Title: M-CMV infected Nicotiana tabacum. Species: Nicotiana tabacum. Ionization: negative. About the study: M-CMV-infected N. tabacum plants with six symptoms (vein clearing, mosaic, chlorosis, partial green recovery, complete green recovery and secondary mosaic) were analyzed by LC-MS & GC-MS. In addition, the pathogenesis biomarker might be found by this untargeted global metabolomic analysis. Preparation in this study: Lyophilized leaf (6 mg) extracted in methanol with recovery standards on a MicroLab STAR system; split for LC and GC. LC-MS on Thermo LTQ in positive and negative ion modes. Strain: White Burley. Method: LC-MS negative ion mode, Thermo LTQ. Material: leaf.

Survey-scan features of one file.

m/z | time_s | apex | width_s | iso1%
222.2 | 4 | 9.4e2 | 4 | -
222.7 | 11 | 2.2e3 | 28 | -
96.3 | 11 | 1.9e3 | 3 | -
244.7 | 19 | 9.9e2 | 14 | -
96.1 | 19 | 7.7e2 | 6 | -
106.2 | 22 | 1.3e3 | 15 | -
228.2 | 25 | 8.0e2 | 8 | -
266.8 | 26 | 6.9e2 | 19 | -
250.4 | 28 | 6.9e2 | 7 | -
86.2 | 30 | 1.1e3 | 22 | -
405.0 | 33 | 2.6e3 | 2 | 19
613.0 | 33 | 1.5e3 | 2 | -
826.7 | 33 | 7.9e2 | 2 | 25
391.2 | 34 | 1.3e3 | 4 | -
638.3 | 34 | 8.7e2 | 2 | -
421.1 | 34 | 7.1e2 | 4 | -
203.0 | 35 | 4.1e3 | 2 | -
259.1 | 36 | 5.2e3 | 2 | -
294.8 | 36 | 4.3e3 | 3 | -
324.6 | 36 | 1.3e3 | 2 | -
357.0 | 36 | 3.6e3 | 2 | -
318.1 | 37 | 5.4e3 | 2 | -
542.9 | 37 | 3.8e3 | 3 | -
502.0 | 37 | 5.6e3 | 2 | -
486.1 | 37 | 5.5e3 | 3 | -
665.9 | 37 | 5.4e3 | 3 | -
327.0 | 37 | 5.3e3 | 3 | -
600.8 | 37 | 4.9e3 | 3 | -
594.9 | 37 | 4.9e3 | 2 | -
584.9 | 37 | 4.9e3 | 2 | -
421.0 | 37 | 4.8e3 | 2 | -
441.0 | 37 | 4.8e3 | 5 | -
609.8 | 37 | 4.7e3 | 2 | -
329.0 | 37 | 4.6e3 | 3 | -
474.0 | 37 | 4.5e3 | 5 | -
427.9 | 37 | 4.5e3 | 6 | -
383.0 | 37 | 4.3e3 | 2 | -
443.9 | 37 | 4.2e3 | 2 | -
139.0 | 37 | 4.0e3 | 2 | -
384.0 | 37 | 4.0e3 | 2 | -
561.0 | 37 | 3.9e3 | 5 | -
624.9 | 37 | 3.9e3 | 3 | -
700.6 | 37 | 3.8e3 | 3 | -
204.0 | 37 | 3.8e3 | 2 | -
592.0 | 37 | 3.7e3 | 5 | -
200.2 | 37 | 3.3e3 | 5 | -
638.9 | 37 | 3.0e3 | 5 | -
578.9 | 38 | 5.7e3 | 2 | -
626.9 | 38 | 5.6e3 | 3 | -
334.9 | 38 | 5.5e3 | 3 | -
596.0 | 38 | 5.5e3 | 2 | -
522.9 | 38 | 5.3e3 | 2 | -
530.2 | 38 | 5.1e3 | 2 | -
338.9 | 38 | 5.1e3 | 2 | -
675.7 | 38 | 4.8e3 | 2 | -
711.8 | 38 | 4.8e3 | 3 | -
284.1 | 38 | 4.7e3 | 2 | -
546.9 | 38 | 4.5e3 | 2 | -
513.0 | 38 | 4.5e3 | 4 | -
447.8 | 38 | 4.5e3 | 2 | -
783.8 | 38 | 4.5e3 | 4 | 80
476.9 | 38 | 4.3e3 | 2 | -
547.9 | 38 | 4.3e3 | 8 | -
608.8 | 38 | 4.2e3 | 6 | -
712.9 | 38 | 4.2e3 | 6 | -
377.0 | 38 | 4.2e3 | 2 | -
691.5 | 38 | 4.1e3 | 2 | -
220.0 | 38 | 4.1e3 | 3 | -
662.8 | 38 | 4.0e3 | 2 | -
755.7 | 38 | 3.9e3 | 3 | -
635.8 | 38 | 3.9e3 | 2 | -
721.0 | 38 | 3.8e3 | 5 | -
276.9 | 38 | 3.8e3 | 2 | -
572.7 | 38 | 3.7e3 | 2 | -
215.0 | 38 | 3.7e3 | 2 | -
241.0 | 38 | 3.4e3 | 2 | -
407.0 | 38 | 3.3e3 | 3 | -
394.8 | 38 | 3.3e3 | 2 | -
532.2 | 38 | 3.2e3 | 2 | -
553.1 | 38 | 3.1e3 | 2 | -
774.7 | 38 | 2.9e3 | 6 | -
590.3 | 38 | 2.8e3 | 2 | -
473.0 | 38 | 5.6e3 | 5 | -
701.7 | 38 | 5.5e3 | 2 | -
690.7 | 38 | 4.9e3 | 3 | -
570.7 | 38 | 4.9e3 | 3 | -
586.9 | 38 | 4.7e3 | 5 | -
709.7 | 38 | 4.6e3 | 5 | -
743.7 | 38 | 4.5e3 | 3 | -
788.7 | 38 | 4.5e3 | 2 | -
726.6 | 38 | 4.4e3 | 2 | -
474.8 | 38 | 4.2e3 | 5 | -
737.8 | 38 | 4.1e3 | 2 | -
653.8 | 38 | 4.1e3 | 3 | -
695.0 | 38 | 4.1e3 | 5 | -
756.7 | 38 | 4.0e3 | 3 | -
787.5 | 38 | 3.9e3 | 5 | -
178.0 | 38 | 3.9e3 | 2 | -
580.7 | 38 | 3.8e3 | 2 | -
814.8 | 38 | 3.8e3 | 5 | -
754.8 | 38 | 3.8e3 | 6 | -
176.0 | 38 | 3.7e3 | 3 | -
234.0 | 38 | 3.6e3 | 7 | -
598.7 | 38 | 3.6e3 | 2 | -
723.6 | 38 | 3.6e3 | 7 | -
514.7 | 38 | 3.5e3 | 3 | -
599.4 | 38 | 3.5e3 | 5 | -
850.1 | 38 | 3.5e3 | 5 | -
300.1 | 38 | 3.4e3 | 3 | -
372.8 | 38 | 3.4e3 | 2 | -
927.9 | 38 | 3.0e3 | 4 | -
587.8 | 38 | 3.0e3 | 5 | -
758.8 | 38 | 2.8e3 | 3 | -
525.9 | 38 | 2.8e3 | 2 | -
761.8 | 38 | 2.3e3 | 5 | -
724.5 | 39 | 5.5e3 | 2 | -
541.7 | 39 | 5.4e3 | 2 | -
677.8 | 39 | 5.3e3 | 3 | 45
798.7 | 39 | 5.1e3 | 2 | -
641.8 | 39 | 5.1e3 | 3 | -
732.9 | 39 | 5.0e3 | 4 | -
809.6 | 39 | 4.9e3 | 2 | -
702.7 | 39 | 4.7e3 | 3 | -
819.7 | 39 | 4.5e3 | 3 | -
676.7 | 39 | 4.2e3 | 2 | -
607.9 | 39 | 4.1e3 | 3 | -
945.4 | 39 | 4.0e3 | 3 | -
791.7 | 39 | 4.0e3 | 5 | 76
660.8 | 39 | 3.9e3 | 2 | -
631.7 | 39 | 3.8e3 | 5 | -
896.9 | 39 | 3.8e3 | 4 | -
753.6 | 39 | 3.7e3 | 4 | -
576.8 | 39 | 3.7e3 | 2 | -
784.5 | 39 | 3.5e3 | 5 | -
716.6 | 39 | 3.1e3 | 3 | -
963.5 | 39 | 3.1e3 | 2 | -
623.9 | 39 | 3.1e3 | 2 | -
748.8 | 39 | 2.6e3 | 3 | -
682.3 | 39 | 2.4e3 | 4 | -
401.8 | 39 | 5.7e3 | 2 | -
601.9 | 39 | 4.9e3 | 5 | -
804.6 | 39 | 4.7e3 | 4 | -
706.7 | 39 | 4.6e3 | 2 | -
843.5 | 39 | 4.6e3 | 4 | -
865.4 | 39 | 4.4e3 | 2 | -
839.5 | 39 | 3.8e3 | 4 | -
319.9 | 39 | 3.4e3 | 8 | -
533.6 | 39 | 3.3e3 | 4 | -
875.5 | 39 | 3.2e3 | 4 | -
811.7 | 39 | 3.1e3 | 5 | -
470.9 | 39 | 3.0e3 | 6 | -
789.7 | 40 | 5.6e3 | 4 | 62
769.7 | 40 | 5.3e3 | 5 | -
772.8 | 40 | 5.2e3 | 4 | -
868.2 | 40 | 5.1e3 | 4 | -
749.5 | 40 | 4.8e3 | 4 | -
852.5 | 40 | 4.4e3 | 4 | -
802.9 | 40 | 4.1e3 | 4 | -
813.8 | 40 | 4.1e3 | 2 | -
765.6 | 40 | 4.1e3 | 5 | -
873.4 | 40 | 4.1e3 | 4 | -
672.9 | 40 | 4.0e3 | 5 | -
736.8 | 40 | 3.7e3 | 4 | -
876.1 | 40 | 3.7e3 | 3 | -
879.0 | 40 | 3.7e3 | 5 | -
652.6 | 40 | 3.6e3 | 4 | -
902.1 | 40 | 3.3e3 | 5 | -
953.7 | 40 | 3.0e3 | 3 | -
947.8 | 40 | 3.0e3 | 3 | -
861.9 | 40 | 2.7e3 | 2 | -
633.1 | 40 | 2.7e3 | 4 | -
450.0 | 40 | 5.4e3 | 5 | -
245.0 | 40 | 5.2e3 | 6 | -
736.1 | 40 | 4.6e3 | 3 | -
973.6 | 40 | 4.4e3 | 2 | -
672.0 | 40 | 4.1e3 | 4 | -
572.0 | 40 | 4.0e3 | 5 | -
864.0 | 40 | 4.0e3 | 3 | -
793.6 | 40 | 3.9e3 | 3 | -
325.8 | 40 | 3.7e3 | 2 | -
648.0 | 40 | 3.6e3 | 2 | -
548.9 | 40 | 3.5e3 | 6 | -
848.9 | 40 | 3.4e3 | 5 | -
872.6 | 40 | 3.4e3 | 3 | -
283.9 | 40 | 3.3e3 | 3 | -
902.9 | 40 | 3.2e3 | 4 | -
728.2 | 40 | 3.1e3 | 5 | -
922.6 | 40 | 3.0e3 | 4 | -
746.8 | 40 | 2.7e3 | 4 | -
617.0 | 40 | 2.6e3 | 2 | -
858.5 | 40 | 5.2e3 | 2 | -
788.4 | 40 | 5.2e3 | 3 | -
634.9 | 40 | 5.0e3 | 4 | -
80.3 | 40 | 4.2e3 | 3 | -
657.0 | 40 | 3.8e3 | 5 | -
946.1 | 40 | 3.8e3 | 3 | -
612.9 | 40 | 3.8e3 | 5 | -
780.7 | 40 | 3.6e3 | 5 | -
810.8 | 40 | 3.6e3 | 3 | -
94.1 | 40 | 3.4e3 | 3 | -
777.0 | 40 | 3.3e3 | 4 | -
717.9 | 40 | 2.9e3 | 6 | -
851.4 | 40 | 2.6e3 | 4 | -
592.9 | 40 | 2.3e3 | 5 | -
830.6 | 40 | 2.0e3 | 3 | -
531.9 | 40 | 1.7e3 | 6 | -
860.8 | 41 | 5.4e3 | 3 | -
857.0 | 41 | 5.2e3 | 2 | -
597.1 | 41 | 5.2e3 | 2 | -
785.2 | 41 | 4.7e3 | 1 | -
379.0 | 41 | 4.7e3 | 6 | -
658.1 | 41 | 4.5e3 | 2 | -
447.1 | 41 | 4.5e3 | 2 | -
150.1 | 41 | 4.4e3 | 7 | -
635.3 | 41 | 4.3e3 | 3 | -
889.5 | 41 | 4.0e3 | 3 | -
975.1 | 41 | 3.9e3 | 2 | -
344.0 | 41 | 3.7e3 | 2 | -
797.8 | 41 | 3.7e3 | 5 | -
155.1 | 41 | 3.6e3 | 6 | -
448.1 | 41 | 3.6e3 | 5 | -
829.9 | 41 | 3.6e3 | 5 | -
808.8 | 41 | 3.5e3 | 3 | -
699.4 | 41 | 3.3e3 | 3 | -
637.8 | 41 | 3.1e3 | 6 | -
905.6 | 41 | 3.0e3 | 4 | -
526.8 | 41 | 3.0e3 | 5 | -
897.9 | 41 | 2.9e3 | 4 | -
182.1 | 41 | 2.9e3 | 4 | -
935.7 | 41 | 2.9e3 | 3 | -
595.0 | 41 | 2.9e3 | 3 | -
674.9 | 41 | 2.7e3 | 5 | -
85.0 | 41 | 2.7e3 | 2 | -
817.4 | 41 | 2.3e3 | 2 | -
579.3 | 41 | 2.2e3 | 5 | -
683.1 | 41 | 2.1e3 | 3 | -
144.1 | 41 | 5.7e3 | 3 | -
148.2 | 41 | 5.6e3 | 6 | -
333.2 | 41 | 5.4e3 | 2 | -
629.2 | 41 | 5.2e3 | 2 | -
442.0 | 41 | 4.7e3 | 2 | -
218.1 | 41 | 4.4e3 | 10 | -
981.6 | 41 | 3.8e3 | 5 | -
582.2 | 41 | 3.4e3 | 2 | -
174.2 | 41 | 3.3e3 | 9 | -
596.0 | 41 | 3.0e3 | 4 | -
769.1 | 41 | 3.0e3 | 2 | -
581.2 | 41 | 2.3e3 | 3 | -
578.2 | 41 | 2.2e3 | 3 | -
575.9 | 42 | 4.0e3 | 2 | -
358.2 | 42 | 3.8e3 | 3 | -
116.1 | 42 | 3.8e3 | 7 | -
241.0 | 42 | 3.3e3 | 8 | -
491.2 | 42 | 3.0e3 | 5 | -
102.1 | 42 | 5.6e3 | 12 | -
322.1 | 42 | 4.3e3 | 5 | -
281.1 | 42 | 4.1e3 | 3 | -
385.8 | 42 | 3.8e3 | 7 | -
427.0 | 42 | 3.1e3 | 4 | -
425.0 | 42 | 3.0e3 | 7 | -
419.0 | 42 | 2.8e3 | 3 | -
382.1 | 42 | 2.7e3 | 4 | -
677.3 | 42 | 2.6e3 | 5 | -
514.3 | 42 | 2.6e3 | 3 | -
610.7 | 42 | 2.2e3 | 4 | -
607.9 | 42 | 1.8e3 | 3 | -
338.0 | 42 | 1.5e3 | 9 | -
407.1 | 42 | 1.2e3 | 6 | -
308.0 | 42 | 4.5e3 | 6 | -
228.1 | 42 | 4.2e3 | 8 | -
318.8 | 42 | 4.0e3 | 11 | -
205.1 | 42 | 3.2e3 | 4 | -
351.1 | 42 | 3.1e3 | 3 | -
465.0 | 42 | 2.6e3 | 4 | -
339.1 | 42 | 2.6e3 | 2 | -
488.0 | 42 | 2.5e3 | 3 | -
564.0 | 42 | 2.4e3 | 4 | -
345.9 | 42 | 2.3e3 | 6 | -
569.3 | 42 | 2.1e3 | 2 | -
529.0 | 42 | 2.0e3 | 2 | -
170.1 | 42 | 1.8e3 | 4 | -
303.1 | 42 | 1.8e3 | 2 | -
443.9 | 42 | 1.8e3 | 2 | -
616.0 | 42 | 1.7e3 | 3 | -
688.0 | 42 | 1.3e3 | 4 | -
90.1 | 43 | 5.7e3 | 9 | -
363.9 | 43 | 5.5e3 | 3 | -
340.5 | 43 | 4.8e3 | 3 | -
309.0 | 43 | 3.6e3 | 6 | -
337.0 | 43 | 3.6e3 | 2 | -
278.0 | 43 | 3.3e3 | 8 | -
361.9 | 43 | 3.1e3 | 2 | -
317.0 | 43 | 2.7e3 | 7 | -
139.0 | 43 | 2.4e3 | 23 | -
418.2 | 43 | 2.4e3 | 8 | -
489.8 | 43 | 2.3e3 | 5 | -
545.9 | 43 | 1.4e3 | 3 | -
356.2 | 43 | 5.2e3 | 3 | -
244.7 | 43 | 4.7e3 | 6 | -
154.1 | 43 | 3.6e3 | 5 | -
321.1 | 43 | 3.3e3 | 4 | -
476.9 | 43 | 3.1e3 | 6 | -
307.0 | 43 | 2.7e3 | 3 | -
490.9 | 43 | 2.5e3 | 4 | -
400.7 | 43 | 2.5e3 | 5 | -
475.9 | 43 | 2.4e3 | 5 | -
541.4 | 43 | 2.4e3 | 4 | -
176.0 | 43 | 2.3e3 | 4 | -
500.3 | 43 | 2.2e3 | 5 | -
420.0 | 43 | 1.9e3 | 4 | -
526.3 | 43 | 1.8e3 | 5 | -
383.0 | 43 | 1.8e3 | 3 | -
594.1 | 43 | 1.5e3 | 2 | -
521.0 | 43 | 1.5e3 | 5 | -
664.1 | 43 | 1.4e3 | 2 | -
306.0 | 43 | 1.3e3 | 6 | -
566.9 | 43 | 1.2e3 | 3 | -
276.9 | 44 | 4.1e3 | 7 | -
338.6 | 44 | 3.0e3 | 4 | -
391.9 | 44 | 2.8e3 | 5 | -
273.0 | 44 | 2.3e3 | 3 | -
345.0 | 44 | 2.3e3 | 4 | -
314.1 | 44 | 1.6e3 | 8 | -
560.0 | 44 | 1.6e3 | 3 | -
578.6 | 44 | 1.6e3 | 4 | -
350.0 | 44 | 1.4e3 | 3 | -
354.1 | 44 | 4.8e3 | 4 | -
111.1 | 44 | 4.6e3 | 10 | -
360.1 | 44 | 3.8e3 | 6 | -
352.9 | 44 | 3.2e3 | 6 | -
422.7 | 44 | 2.7e3 | 5 | -
498.8 | 44 | 2.2e3 | 3 | -
257.9 | 44 | 1.9e3 | 6 | -
538.2 | 44 | 1.8e3 | 4 | -
517.0 | 44 | 1.8e3 | 5 | -
537.2 | 44 | 1.7e3 | 3 | -
522.8 | 44 | 1.6e3 | 3 | -
529.8 | 44 | 1.4e3 | 4 | -
452.2 | 44 | 1.3e3 | 5 | -
497.8 | 44 | 1.1e3 | 4 | -
685.4 | 44 | 1.0e3 | 4 | -
492.9 | 45 | 4.3e3 | 3 | -
202.9 | 45 | 4.1e3 | 9 | -
393.0 | 45 | 3.6e3 | 5 | -
553.1 | 45 | 3.4e3 | 4 | 57
316.2 | 45 | 2.9e3 | 4 | -
492.1 | 45 | 2.7e3 | 5 | -
552.1 | 45 | 2.6e3 | 6 | -
245.0 | 45 | 2.6e3 | 5 | -
536.8 | 45 | 2.3e3 | 5 | -
509.0 | 45 | 2.1e3 | 4 | -
451.2 | 45 | 1.9e3 | 4 | -
519.1 | 45 | 1.8e3 | 6 | -
244.1 | 45 | 1.7e3 | 5 | -
574.5 | 45 | 1.5e3 | 5 | -
290.0 | 45 | 1.1e3 | 3 | -
352.0 | 45 | 1.1e3 | 7 | -
528.8 | 45 | 1.0e3 | 4 | -
296.9 | 45 | 3.9e3 | 15 | -
256.2 | 45 | 3.7e3 | 5 | -
298.1 | 45 | 3.1e3 | 5 | -
534.9 | 45 | 2.8e3 | 3 | -
536.2 | 45 | 2.7e3 | 5 | -
300.0 | 45 | 2.7e3 | 5 | -
334.0 | 45 | 2.7e3 | 7 | -
461.1 | 45 | 2.6e3 | 4 | -
514.9 | 45 | 2.5e3 | 4 | -
462.1 | 45 | 2.4e3 | 5 | -
592.4 | 45 | 1.5e3 | 2 | -
556.0 | 45 | 1.4e3 | 1 | -
596.6 | 45 | 1.3e3 | 7 | -
457.5 | 45 | 1.1e3 | 4 | -
614.4 | 45 | 1.0e3 | 2 | -
698.4 | 45 | 9.7e2 | 3 | -
334.9 | 46 | 4.3e3 | 3 | -
291.1 | 46 | 4.1e3 | 4 | -
296.1 | 46 | 2.2e3 | 3 | -
525.0 | 46 | 1.7e3 | 2 | -
420.9 | 46 | 1.7e3 | 8 | -
430.0 | 46 | 1.3e3 | 5 | -
654.0 | 46 | 1.1e3 | 3 | -
482.1 | 46 | 1.1e3 | 3 | -
518.7 | 46 | 9.6e2 | 4 | -
240.0 | 46 | 3.0e3 | 4 | -
384.8 | 46 | 2.0e3 | 3 | -
666.2 | 46 | 9.0e2 | 3 | -
528.2 | 46 | 7.0e2 | 3 | -
159.1 | 47 | 3.5e3 | 11 | -
422.0 | 47 | 2.1e3 | 4 | -
274.2 | 47 | 1.5e3 | 4 | -
406.0 | 47 | 1.5e3 | 2 | -
375.9 | 47 | 1.3e3 | 5 | -
507.4 | 47 | 1.2e3 | 4 | -
290.4 | 47 | 1.1e3 | 6 | -
613.3 | 47 | 1.1e3 | 3 | -
487.6 | 47 | 9.9e2 | 3 | -
322.9 | 47 | 4.4e3 | 6 | -
292.4 | 47 | 3.2e3 | 5 | -
356.8 | 47 | 2.4e3 | 4 | -
202.0 | 47 | 2.0e3 | 8 | -
